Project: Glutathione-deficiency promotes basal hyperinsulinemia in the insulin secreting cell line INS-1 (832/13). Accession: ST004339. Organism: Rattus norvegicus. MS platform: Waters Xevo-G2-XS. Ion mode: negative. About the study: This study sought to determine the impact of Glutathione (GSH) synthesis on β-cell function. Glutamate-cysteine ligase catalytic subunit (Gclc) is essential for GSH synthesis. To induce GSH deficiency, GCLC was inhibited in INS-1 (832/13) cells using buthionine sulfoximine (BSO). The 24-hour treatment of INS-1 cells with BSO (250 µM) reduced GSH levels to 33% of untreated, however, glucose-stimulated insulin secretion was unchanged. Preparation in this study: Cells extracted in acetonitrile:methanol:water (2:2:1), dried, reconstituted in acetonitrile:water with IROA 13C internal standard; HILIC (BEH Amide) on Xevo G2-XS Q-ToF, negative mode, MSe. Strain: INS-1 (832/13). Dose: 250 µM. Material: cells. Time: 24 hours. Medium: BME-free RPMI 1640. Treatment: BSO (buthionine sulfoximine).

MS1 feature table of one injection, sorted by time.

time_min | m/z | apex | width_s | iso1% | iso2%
4.25 | 734.090 | 7.7e3 | 3 | 28 | 41
4.25 | 1073.329 | 5.8e3 | 3 | 49 | 54
4.26 | 735.218 | 7.4e4 | 3 | 26 | 29
4.26 | 833.195 | 2.8e4 | 3 | - | -
4.26 | 748.105 | 2.2e4 | 3 | 25 | 42
4.26 | 130.843 | 2.1e4 | 4 | - | -
4.26 | 846.084 | 1.3e4 | 3 | 28 | 51
4.26 | 300.457 | 1.2e4 | 3 | - | -
4.26 | 931.174 | 1.2e4 | 3 | 31 | 49
4.26 | 835.195 | 1.1e4 | 3 | 28 | 18
4.26 | 1002.248 | 1.0e4 | 3 | 40 | 47
4.26 | 343.172 | 7.1e3 | 4 | 29 | -
4.26 | 832.072 | 6.3e3 | 3 | 34 | 53
4.26 | 579.053 | 6.9e4 | 4 | 15 | 26
4.26 | 397.115 | 3.6e4 | 4 | 14 | 13
4.26 | 762.120 | 2.9e4 | 3 | 25 | 37
4.26 | 305.157 | 2.4e4 | 5 | - | -
4.26 | 860.099 | 1.3e4 | 3 | 32 | 49
4.26 | 926.936 | 6.0e3 | 4 | - | -
4.26 | 1081.976 | 5.8e3 | 3 | 40 | 74
4.26 | 828.960 | 5.4e3 | 4 | - | -
4.27 | 677.032 | 2.4e4 | 4 | 20 | 38
4.27 | 760.993 | 8.0e3 | 4 | - | -
4.27 | 912.925 | 6.0e3 | 3 | - | -
4.27 | 230.062 | 6.7e4 | 5 | 8 | -
4.27 | 691.047 | 3.5e4 | 4 | 20 | 32
4.27 | 228.339 | 2.2e4 | 3 | - | -
4.27 | 493.964 | 1.9e4 | 6 | - | -
4.27 | 775.009 | 1.7e4 | 4 | 21 | 50
4.27 | 1010.902 | 7.8e3 | 4 | - | -
4.27 | 399.975 | 6.4e3 | 6 | - | -
4.27 | 872.986 | 6.3e3 | 4 | - | -
4.27 | 1024.920 | 6.3e3 | 4 | 30 | 73
4.27 | 887.004 | 5.8e3 | 4 | 43 | 59
4.27 | 1012.901 | 5.2e3 | 4 | - | -
4.28 | 312.025 | 2.4e4 | 5 | 10 | 15
4.28 | 395.986 | 2.1e4 | 5 | - | -
4.28 | 789.025 | 1.7e4 | 4 | 24 | 49
4.28 | 743.871 | 7.5e3 | 6 | - | -
4.28 | 497.952 | 5.6e3 | 6 | - | -
